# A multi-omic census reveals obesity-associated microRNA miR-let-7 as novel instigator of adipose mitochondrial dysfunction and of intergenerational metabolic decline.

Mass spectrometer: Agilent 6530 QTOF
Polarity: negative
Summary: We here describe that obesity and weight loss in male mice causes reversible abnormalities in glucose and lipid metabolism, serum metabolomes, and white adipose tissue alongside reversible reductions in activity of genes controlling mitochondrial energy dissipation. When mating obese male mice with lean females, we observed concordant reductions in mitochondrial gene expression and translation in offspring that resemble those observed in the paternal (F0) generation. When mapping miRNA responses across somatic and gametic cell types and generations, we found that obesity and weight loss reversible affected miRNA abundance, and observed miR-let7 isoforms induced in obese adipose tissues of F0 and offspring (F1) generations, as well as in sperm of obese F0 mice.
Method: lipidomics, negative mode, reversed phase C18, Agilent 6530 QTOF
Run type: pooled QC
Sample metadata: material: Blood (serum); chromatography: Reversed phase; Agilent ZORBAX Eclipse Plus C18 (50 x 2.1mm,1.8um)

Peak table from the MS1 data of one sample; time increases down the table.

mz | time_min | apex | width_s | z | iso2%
881.036 | 13.74 | 1.2e3 | 22 | - | -
261.137 | 13.74 | 1.1e3 | 9 | - | -
101.004 | 13.75 | 2.3e3 | 6 | - | -
353.211 | 13.75 | 1.5e3 | 31 | - | -
151.001 | 13.76 | 1.4e3 | 42 | - | -
620.029 | 13.76 | 1.3e3 | 92 | - | -
875.012 | 13.76 | 1.1e3 | 28 | - | -
551.218 | 13.76 | 2.8e3 | 8 | - | -
687.000 | 13.76 | 2.1e3 | 4 | - | -
422.996 | 13.76 | 1.4e3 | 20 | - | -
692.001 | 13.76 | 1.3e3 | 96 | - | -
449.022 | 13.77 | 1.4e3 | 8 | - | -
146.972 | 13.77 | 1.3e3 | 13 | - | -
142.119 | 13.78 | 1.5e3 | 7 | - | -
512.353 | 13.78 | 1.2e3 | 18 | - | -
1038.027 | 13.78 | 1.1e3 | 14 | - | -
385.000 | 13.78 | 1.1e3 | 10 | - | -
285.032 | 13.78 | 1.1e3 | 3 | - | -
271.089 | 13.79 | 1.7e3 | 7 | - | -
101.019 | 13.79 | 1.7e3 | 2 | - | -
299.148 | 13.79 | 1.1e3 | 3 | - | -
169.063 | 13.80 | 1.3e3 | 8 | - | -
370.012 | 13.80 | 1.3e3 | 13 | - | -
195.086 | 13.81 | 1.3e3 | 7 | - | -
881.031 | 13.81 | 1.3e3 | 8 | - | -
445.990 | 13.81 | 1.3e3 | 17 | - | -
447.033 | 13.81 | 3.1e3 | 4 | - | -
198.046 | 13.81 | 1.3e3 | 6 | - | -
202.035 | 13.81 | 1.2e3 | 9 | - | -
161.047 | 13.81 | 1.2e3 | 12 | - | -
594.985 | 13.82 | 1.2e3 | 30 | - | -
457.004 | 13.83 | 1.6e3 | 21 | - | -
179.063 | 13.83 | 1.3e3 | 4 | - | -
300.012 | 13.85 | 2.5e3 | 44 | - | -
309.174 | 13.85 | 1.7e3 | 9 | - | -
711.020 | 13.85 | 1.3e3 | 50 | - | -
827.032 | 13.85 | 1.3e3 | 14 | - | -
327.113 | 13.85 | 1.3e3 | 31 | - | -
370.020 | 13.85 | 1.2e3 | 4 | - | -
101.040 | 13.85 | 1.1e3 | 3 | - | -
265.150 | 13.86 | 2.0e3 | 33 | - | -
404.997 | 13.86 | 1.2e3 | 7 | - | -
527.994 | 13.86 | 1.4e3 | 10 | - | -
1021.001 | 13.86 | 1.3e3 | 23 | - | -
219.006 | 13.86 | 1.1e3 | 11 | - | -
169.021 | 13.86 | 1.1e3 | 14 | - | -
528.984 | 13.87 | 2.7e3 | 5 | - | -
580.396 | 13.87 | 2.3e3 | 191 | - | -
423.121 | 13.87 | 1.4e3 | 9 | - | -
170.009 | 13.87 | 1.2e3 | 38 | - | -
435.166 | 13.87 | 1.2e3 | 21 | - | -
1103.000 | 13.87 | 1.2e3 | 14 | - | -
938.004 | 13.87 | 1.2e3 | 18 | - | -
580.024 | 13.87 | 1.1e3 | 12 | - | -
447.031 | 13.88 | 3.3e3 | 4 | - | -
212.099 | 13.88 | 1.4e3 | 7 | - | -
1079.011 | 13.88 | 1.2e3 | 39 | - | -
101.001 | 13.89 | 2.9e3 | 28 | - | -
352.215 | 13.89 | 1.7e3 | 56 | - | -
857.006 | 13.89 | 1.5e3 | 49 | - | -
446.981 | 13.90 | 2.8e3 | 4 | - | -
851.003 | 13.90 | 1.3e3 | 23 | - | -
792.862 | 13.90 | 1.2e3 | 21 | - | -
221.004 | 13.90 | 1.1e3 | 2 | - | -
404.990 | 13.90 | 1.1e3 | 19 | - | -
113.074 | 13.91 | 3.3e3 | 6 | - | -
449.031 | 13.91 | 1.4e3 | 8 | - | -
1003.021 | 13.91 | 1.2e3 | 3 | - | -
480.985 | 13.91 | 1.2e3 | 20 | - | -
225.026 | 13.91 | 2.4e3 | 19 | - | -
520.969 | 13.91 | 2.0e3 | 25 | - | -
711.024 | 13.91 | 1.4e3 | 19 | - | -
933.003 | 13.91 | 1.1e3 | 24 | - | -
375.180 | 13.92 | 1.9e3 | 63 | - | -
203.036 | 13.92 | 1.5e3 | 5 | - | -
363.140 | 13.92 | 1.2e3 | 21 | - | -
363.252 | 13.92 | 1.2e3 | 37 | - | -
390.008 | 13.93 | 2.7e3 | 3 | - | -
539.001 | 13.93 | 1.9e3 | 11 | - | -
800.023 | 13.93 | 1.5e3 | 30 | - | -
197.965 | 13.94 | 1.5e3 | 14 | - | -
139.011 | 13.94 | 1.5e3 | 30 | - | -
1113.002 | 13.94 | 1.1e3 | 5 | - | -
775.010 | 13.95 | 2.0e3 | 69 | - | -
1085.029 | 13.95 | 1.2e3 | 75 | - | -
613.015 | 13.96 | 2.0e3 | 45 | - | -
142.118 | 13.96 | 1.4e3 | 9 | - | -
449.023 | 13.96 | 1.4e3 | 15 | - | -
1080.988 | 13.96 | 1.3e3 | 34 | - | -
311.169 | 13.96 | 1.9e3 | 40 | - | -
463.185 | 13.96 | 1.2e3 | 3 | - | -
560.993 | 13.96 | 1.2e3 | 17 | - | -
528.988 | 13.97 | 2.7e3 | 4 | - | -
529.034 | 13.97 | 2.3e3 | 4 | - | -
1021.007 | 13.97 | 1.2e3 | 6 | - | -
1094.992 | 13.98 | 1.3e3 | 24 | - | -
308.001 | 13.99 | 2.1e3 | 7 | - | -
322.988 | 13.99 | 1.2e3 | 9 | - | -
303.003 | 14.00 | 1.5e3 | 13 | - | -
423.117 | 14.00 | 1.2e3 | 3 | - | -
889.002 | 14.01 | 1.1e3 | 9 | - | -
1031.012 | 14.01 | 1.1e3 | 15 | - | -
241.097 | 14.01 | 1.4e3 | 9 | - | -
359.187 | 14.01 | 1.3e3 | 49 | - | -
568.993 | 14.01 | 1.3e3 | 2 | - | -
309.184 | 14.01 | 1.2e3 | 3 | - | -
486.992 | 14.02 | 1.4e3 | 26 | - | -
774.004 | 14.03 | 1.3e3 | 48 | - | -
233.033 | 14.03 | 1.3e3 | 12 | - | -
939.000 | 14.03 | 1.2e3 | 8 | - | -
146.970 | 14.04 | 1.3e3 | 7 | - | -
978.996 | 14.04 | 1.2e3 | 19 | - | -
447.016 | 14.05 | 3.3e3 | 4 | - | -
179.059 | 14.05 | 1.1e3 | 8 | - | -
325.187 | 14.05 | 1.3e3 | 14 | - | -
198.040 | 14.05 | 1.2e3 | 8 | - | -
611.002 | 14.06 | 2.9e3 | 7 | 1 | -
279.234 | 14.06 | 2.1e3 | 49 | - | -
531.010 | 14.06 | 1.5e3 | 4 | - | -
289.024 | 14.06 | 1.4e3 | 2 | - | -
171.102 | 14.06 | 1.2e3 | 8 | - | -
457.008 | 14.07 | 1.3e3 | 9 | - | -
423.129 | 14.07 | 1.2e3 | 3 | - | -
581.392 | 14.08 | 1.1e3 | 14 | - | -
551.217 | 14.09 | 3.0e3 | 8 | - | -
636.013 | 14.09 | 2.3e3 | 8 | - | -
539.004 | 14.09 | 1.9e3 | 13 | - | -
486.988 | 14.09 | 1.6e3 | 7 | - | -
155.030 | 14.09 | 1.6e3 | 21 | - | -
568.997 | 14.09 | 1.3e3 | 16 | - | -
560.990 | 14.09 | 1.2e3 | 7 | - | -
401.128 | 14.09 | 1.1e3 | 4 | - | -
179.065 | 14.11 | 1.2e3 | 2 | - | -
283.035 | 14.12 | 2.8e3 | 16 | - | -
520.965 | 14.12 | 1.8e3 | 9 | - | -
327.115 | 14.12 | 1.3e3 | 10 | - | -
676.992 | 14.12 | 1.2e3 | 13 | - | -
799.039 | 14.13 | 1.8e3 | 72 | - | -
301.008 | 14.13 | 1.4e3 | 12 | - | -
1201.025 | 14.13 | 1.3e3 | 53 | - | -
179.062 | 14.14 | 1.4e3 | 3 | - | -
977.018 | 14.14 | 1.3e3 | 40 | - | -
292.202 | 14.14 | 1.3e3 | 13 | - | -
256.240 | 14.14 | 1.3e3 | 4 | - | -
151.000 | 14.14 | 1.3e3 | 7 | - | -
181.072 | 14.15 | 1.4e3 | 8 | - | -
447.034 | 14.17 | 3.4e3 | 12 | - | -
446.982 | 14.17 | 2.9e3 | 13 | - | -
857.013 | 14.17 | 1.5e3 | 25 | - | -
538.029 | 14.17 | 1.4e3 | 14 | - | -
404.995 | 14.17 | 1.3e3 | 17 | - | -
367.035 | 14.17 | 1.2e3 | 3 | - | -
1023.012 | 14.17 | 1.1e3 | 12 | - | -
363.137 | 14.18 | 1.2e3 | 6 | - | -
529.007 | 14.19 | 2.9e3 | 7 | - | -
486.996 | 14.19 | 1.3e3 | 11 | - | -
363.987 | 14.19 | 1.2e3 | 21 | - | -
381.161 | 14.19 | 1.1e3 | 6 | - | -
221.001 | 14.20 | 1.3e3 | 6 | - | -
1176.987 | 14.20 | 1.2e3 | 36 | - | -
613.015 | 14.20 | 1.9e3 | 16 | - | -
301.012 | 14.20 | 1.3e3 | 3 | - | -
384.181 | 14.20 | 1.2e3 | 5 | - | -
941.018 | 14.20 | 1.1e3 | 19 | - | -
857.004 | 14.21 | 1.6e3 | 14 | - | -
233.034 | 14.21 | 1.2e3 | 10 | - | -
520.973 | 14.22 | 2.1e3 | 6 | - | -
253.035 | 14.22 | 1.9e3 | 8 | - | -
253.217 | 14.22 | 1.8e3 | 7 | - | -
465.021 | 14.22 | 1.4e3 | 15 | - | -
102.936 | 14.22 | 1.3e3 | 45 | - | -
1079.009 | 14.22 | 1.1e3 | 5 | - | -
225.028 | 14.23 | 2.1e3 | 9 | - | -
793.017 | 14.23 | 1.4e3 | 78 | - | -
239.002 | 14.23 | 1.4e3 | 26 | - | -
520.909 | 14.23 | 1.2e3 | 6 | - | -
383.013 | 14.23 | 1.1e3 | 13 | - | -
827.026 | 14.24 | 1.3e3 | 21 | - | -
456.032 | 14.24 | 1.1e3 | 3 | - | -
423.121 | 14.25 | 1.5e3 | 12 | - | -
146.971 | 14.25 | 1.3e3 | 10 | - | -
410.315 | 14.25 | 1.3e3 | 61 | - | -
309.179 | 14.25 | 1.2e3 | 8 | - | -
445.990 | 14.25 | 1.2e3 | 23 | - | -
217.124 | 14.25 | 1.5e3 | 4 | - | -
529.030 | 14.26 | 2.3e3 | 6 | - | -
447.021 | 14.27 | 3.4e3 | 9 | - | -
611.009 | 14.27 | 2.7e3 | 37 | 1 | -
270.092 | 14.27 | 1.7e3 | 74 | - | -
594.979 | 14.27 | 1.1e3 | 3 | - | -
202.034 | 14.28 | 1.3e3 | 3 | - | -
286.185 | 14.28 | 1.1e3 | 9 | - | -
527.995 | 14.29 | 1.3e3 | 32 | - | -
195.081 | 14.29 | 1.2e3 | 6 | - | -
415.307 | 14.29 | 1.2e3 | 27 | - | -
520.967 | 14.30 | 2.0e3 | 10 | - | -
203.105 | 14.30 | 1.4e3 | 15 | - | -
198.045 | 14.30 | 1.1e3 | 3 | - | -
422.133 | 14.33 | 1.8e3 | 22 | - | -
169.062 | 14.34 | 1.4e3 | 3 | - | -
